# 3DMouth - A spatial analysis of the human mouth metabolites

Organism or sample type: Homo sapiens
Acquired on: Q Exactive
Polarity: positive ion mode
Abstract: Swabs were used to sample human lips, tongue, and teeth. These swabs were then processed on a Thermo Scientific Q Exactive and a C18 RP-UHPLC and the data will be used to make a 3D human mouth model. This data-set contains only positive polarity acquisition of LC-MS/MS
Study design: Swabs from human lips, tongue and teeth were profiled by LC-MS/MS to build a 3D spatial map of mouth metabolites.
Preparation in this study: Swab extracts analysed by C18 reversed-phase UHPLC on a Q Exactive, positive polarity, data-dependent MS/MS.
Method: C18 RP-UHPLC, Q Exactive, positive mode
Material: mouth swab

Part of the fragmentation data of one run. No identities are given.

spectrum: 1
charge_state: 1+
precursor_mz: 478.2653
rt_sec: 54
data:
  - [176.1308, 100.0]
  - [203.0227, 96.1]
  - [332.0735, 85.7]
  - [331.0700, 55.2]
  - [221.0331, 51.1]
  - [204.0265, 45.9]
  - [158.1175, 32.5]
  - [202.1441, 30.0]
  - [222.0371, 28.7]
  - [155.0725, 23.5]

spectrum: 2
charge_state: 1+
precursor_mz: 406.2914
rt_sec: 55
data:
  - [289.2120, 100.0]
  - [158.1176, 85.3]
  - [114.0916, 23.8]
  - [290.2154, 16.8]
  - [155.0702, 7.9]
  - [159.1210, 7.6]
  - [389.1794, 6.2]
  - [289.1819, 5.0]

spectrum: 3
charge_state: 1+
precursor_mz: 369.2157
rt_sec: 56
data:
  - [238.1243, 100.0]
  - [176.1281, 87.8]
  - [289.2127, 31.8]
  - [158.1176, 31.2]
  - [202.1467, 28.3]
  - [369.2167, 26.9]
  - [240.1213, 24.6]
  - [114.0915, 22.1]
  - [239.1285, 14.5]
  - [194.0976, 10.9]

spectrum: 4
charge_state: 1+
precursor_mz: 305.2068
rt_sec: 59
data:
  - [202.1437, 100.0]
  - [174.1125, 51.2]
  - [305.2070, 19.8]
  - [100.0772, 18.5]
  - [203.1470, 12.1]
  - [130.0881, 12.1]
  - [114.0916, 11.7]
  - [112.0773, 8.9]
  - [84.0451, 6.2]
  - [130.0517, 5.8]

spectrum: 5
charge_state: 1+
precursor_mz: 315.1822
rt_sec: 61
data:
  - [123.0918, 100.0]
  - [167.1202, 46.4]
  - [114.0929, 34.2]
  - [158.1174, 33.9]
  - [193.0973, 29.0]
  - [216.1229, 24.0]
  - [315.1868, 18.8]
  - [175.0867, 13.5]
  - [186.1492, 9.2]
  - [176.0916, 9.1]

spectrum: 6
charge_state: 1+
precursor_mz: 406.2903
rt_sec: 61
data:
  - [289.2119, 100.0]
  - [158.1175, 69.8]
  - [114.0915, 24.8]
  - [290.2147, 19.5]
  - [159.1234, 6.6]
  - [389.1870, 5.7]
  - [155.0721, 5.5]
  - [289.1815, 5.1]
  - [129.0922, 2.1]

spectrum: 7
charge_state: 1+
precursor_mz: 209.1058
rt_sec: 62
data:
  - [191.1178, 100.0]
  - [192.0797, 69.6]
  - [193.1000, 55.5]
  - [149.1072, 51.8]
  - [203.9382, 50.8]
  - [149.0708, 50.1]
  - [175.0865, 36.7]
  - [103.0769, 32.5]
  - [150.0913, 24.6]
  - [114.0916, 24.3]

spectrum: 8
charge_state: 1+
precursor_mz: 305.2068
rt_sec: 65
data:
  - [202.1437, 100.0]
  - [174.1124, 51.1]
  - [100.0760, 18.6]
  - [305.2071, 18.5]
  - [203.1470, 13.1]
  - [114.0930, 10.1]
  - [130.0879, 9.8]
  - [112.0772, 8.7]
  - [84.0450, 7.1]
  - [175.1160, 6.6]

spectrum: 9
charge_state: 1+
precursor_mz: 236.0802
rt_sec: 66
data:
  - [213.9224, 100.0]
  - [88.0762, 53.8]
  - [236.0803, 49.5]
  - [155.0702, 42.0]
  - [193.0971, 32.5]
  - [149.0729, 27.7]
  - [183.9121, 23.6]
  - [201.9227, 21.7]
  - [163.0276, 20.0]
  - [203.9382, 17.6]

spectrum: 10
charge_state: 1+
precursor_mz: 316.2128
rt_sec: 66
data:
  - [158.1176, 100.0]
  - [114.0916, 71.7]
  - [216.1229, 66.8]
  - [186.1487, 43.9]
  - [142.1227, 21.7]
  - [102.0917, 19.9]
  - [176.0919, 18.8]
  - [159.0656, 15.5]
  - [123.0934, 12.5]
  - [217.1295, 10.1]

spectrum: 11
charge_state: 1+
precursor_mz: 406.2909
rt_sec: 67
data:
  - [158.1176, 100.0]
  - [289.2120, 90.1]
  - [114.0916, 32.0]
  - [290.2154, 17.7]
  - [155.0725, 12.3]
  - [389.1827, 10.2]
  - [159.1228, 8.0]
  - [173.0834, 6.6]
  - [289.1824, 3.9]
  - [390.1879, 3.3]

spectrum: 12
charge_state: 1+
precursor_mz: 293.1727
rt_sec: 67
data:
  - [114.0916, 100.0]
  - [158.1174, 49.5]
  - [123.0919, 16.2]
  - [149.0730, 13.7]
  - [115.0961, 9.1]
  - [159.1228, 8.5]
  - [160.1247, 7.9]
  - [161.1264, 6.6]
  - [193.1004, 3.9]
  - [86.0977, 3.4]

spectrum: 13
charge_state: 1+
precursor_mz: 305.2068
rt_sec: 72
data:
  - [202.1437, 100.0]
  - [174.1124, 47.8]
  - [100.0761, 19.6]
  - [203.1504, 13.8]
  - [130.0864, 11.5]
  - [114.0918, 9.3]
  - [112.0772, 8.7]
  - [84.0458, 4.9]
  - [155.0721, 4.4]
  - [130.0518, 3.9]

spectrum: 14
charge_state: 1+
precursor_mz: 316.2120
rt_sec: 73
data:
  - [158.1175, 100.0]
  - [216.1230, 85.4]
  - [114.0916, 74.8]
  - [186.1488, 39.6]
  - [102.0917, 31.2]
  - [142.1226, 22.8]
  - [176.0918, 21.8]
  - [159.0653, 20.9]
  - [140.1089, 13.5]
  - [217.1297, 11.9]

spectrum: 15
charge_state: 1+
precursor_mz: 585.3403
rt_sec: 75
data:
  - [158.1175, 100.0]
  - [341.1622, 45.1]
  - [114.0917, 38.5]
  - [219.0761, 31.7]
  - [193.0996, 10.3]
  - [123.0927, 7.7]
  - [159.1220, 7.7]
  - [342.1681, 6.7]
  - [565.2108, 6.4]
  - [149.0724, 5.7]

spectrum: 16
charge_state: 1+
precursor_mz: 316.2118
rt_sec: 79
data:
  - [216.1229, 100.0]
  - [158.1175, 62.5]
  - [114.0915, 50.7]
  - [102.0917, 34.6]
  - [176.0916, 29.9]
  - [186.1488, 25.9]
  - [159.0650, 23.7]
  - [217.1296, 13.1]
  - [142.1243, 12.4]
  - [123.1169, 11.7]

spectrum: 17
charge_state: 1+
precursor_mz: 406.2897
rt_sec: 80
data:
  - [289.2120, 100.0]
  - [158.1175, 91.0]
  - [114.0928, 34.8]
  - [155.0724, 26.6]
  - [290.2150, 26.0]
  - [389.1807, 21.9]
  - [159.1224, 5.7]
  - [173.0822, 5.5]
  - [129.0921, 3.0]
  - [78.9139, 2.4]

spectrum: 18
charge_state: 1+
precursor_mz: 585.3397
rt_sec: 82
data:
  - [158.1175, 100.0]
  - [114.0916, 43.2]
  - [219.0764, 38.8]
  - [341.1602, 38.4]
  - [585.3388, 33.3]
  - [193.0972, 18.6]
  - [159.1211, 12.4]
  - [123.0918, 10.8]
  - [245.1890, 8.5]
  - [342.1704, 8.5]

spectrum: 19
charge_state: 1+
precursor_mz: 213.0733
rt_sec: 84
data:
  - [213.0732, 100.0]
  - [88.0763, 10.1]
  - [155.0702, 9.3]
  - [84.9612, 7.6]
  - [114.0930, 7.4]
  - [176.9409, 6.8]
  - [111.0456, 5.2]
  - [87.0453, 4.5]
  - [158.9292, 4.0]
  - [204.9358, 3.7]

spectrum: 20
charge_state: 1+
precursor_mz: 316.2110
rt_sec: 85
data:
  - [216.1229, 100.0]
  - [102.0917, 30.9]
  - [159.0651, 24.6]
  - [176.0916, 23.6]
  - [114.0915, 19.9]
  - [158.1175, 14.8]
  - [217.1263, 14.8]
  - [140.1069, 11.3]
  - [123.1171, 10.4]
  - [186.1488, 6.9]

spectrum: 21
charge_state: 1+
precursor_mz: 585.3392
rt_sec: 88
data:
  - [158.1175, 100.0]
  - [341.1605, 41.3]
  - [114.0916, 38.7]
  - [219.0763, 30.7]
  - [585.3394, 28.9]
  - [193.0972, 18.7]
  - [123.0934, 12.8]
  - [342.1646, 9.7]
  - [245.1862, 9.6]
  - [159.1213, 7.7]

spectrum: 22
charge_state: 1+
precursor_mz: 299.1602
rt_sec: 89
data:
  - [193.0971, 100.0]
  - [89.0602, 83.5]
  - [133.0860, 39.9]
  - [283.1748, 36.8]
  - [175.0865, 28.5]
  - [237.1232, 21.1]
  - [107.0705, 18.2]
  - [194.1006, 17.3]
  - [149.0710, 13.1]
  - [177.1147, 13.0]

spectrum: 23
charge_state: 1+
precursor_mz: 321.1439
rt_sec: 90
data:
  - [321.1432, 100.0]
  - [217.1068, 75.1]
  - [173.0807, 47.3]
  - [155.0723, 32.8]
  - [111.0456, 17.6]
  - [114.0917, 14.4]
  - [129.0559, 7.1]
  - [199.1002, 6.5]
  - [261.1359, 5.2]
  - [87.0450, 3.2]

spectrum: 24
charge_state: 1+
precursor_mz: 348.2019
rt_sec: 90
data:
  - [114.0916, 100.0]
  - [348.2012, 43.7]
  - [155.0726, 13.6]
  - [136.0630, 5.2]
  - [115.0958, 5.0]
  - [158.1194, 3.9]
  - [155.0607, 3.8]
  - [173.0823, 3.5]
  - [174.0845, 2.7]
  - [316.7931, 2.6]

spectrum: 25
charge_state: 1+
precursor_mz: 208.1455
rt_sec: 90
data:
  - [203.9382, 100.0]
  - [149.0728, 61.6]
  - [192.0797, 34.4]
  - [184.9719, 30.5]
  - [149.0611, 30.1]
  - [185.9277, 30.0]
  - [191.0814, 24.6]
  - [103.0757, 24.3]
  - [100.0772, 21.2]
  - [135.0570, 15.0]

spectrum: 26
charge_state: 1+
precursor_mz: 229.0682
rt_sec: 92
data:
  - [197.0450, 100.0]
  - [229.0688, 48.4]
  - [114.0916, 47.0]
  - [192.9137, 28.5]
  - [84.9611, 23.2]
  - [210.9245, 16.6]
  - [158.1201, 14.1]
  - [198.0483, 12.4]
  - [220.9090, 5.0]
  - [102.9718, 4.5]

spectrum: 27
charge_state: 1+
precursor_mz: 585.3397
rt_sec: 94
data:
  - [158.1175, 100.0]
  - [341.1603, 49.8]
  - [114.0916, 42.8]
  - [585.3389, 38.7]
  - [219.0762, 36.2]
  - [193.0971, 16.1]
  - [342.1640, 13.7]
  - [123.0933, 11.0]
  - [159.1210, 8.8]
  - [245.1899, 6.2]

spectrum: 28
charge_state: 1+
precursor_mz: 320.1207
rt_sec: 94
data:
  - [114.0929, 100.0]
  - [261.1356, 67.2]
  - [232.0718, 56.8]
  - [303.0990, 27.1]
  - [158.1189, 25.2]
  - [155.0720, 21.6]
  - [129.0536, 21.1]
  - [214.0605, 20.9]
  - [200.0454, 18.1]
  - [87.0453, 16.5]

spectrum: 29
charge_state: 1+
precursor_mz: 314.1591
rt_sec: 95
data:
  - [123.0918, 100.0]
  - [149.0709, 25.0]
  - [102.0917, 18.1]
  - [114.0916, 8.7]
  - [124.0955, 7.1]
  - [166.0997, 6.9]
  - [314.1608, 5.6]
  - [103.0394, 5.5]
  - [271.1552, 5.2]
  - [89.0602, 4.7]

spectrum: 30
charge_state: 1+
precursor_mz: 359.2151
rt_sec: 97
data:
  - [123.0919, 100.0]
  - [314.1604, 27.8]
  - [149.0730, 18.7]
  - [219.1125, 17.1]
  - [237.1271, 13.8]
  - [114.0917, 13.6]
  - [166.0973, 9.5]
  - [124.0967, 8.0]
  - [167.1197, 7.5]
  - [271.1603, 7.4]
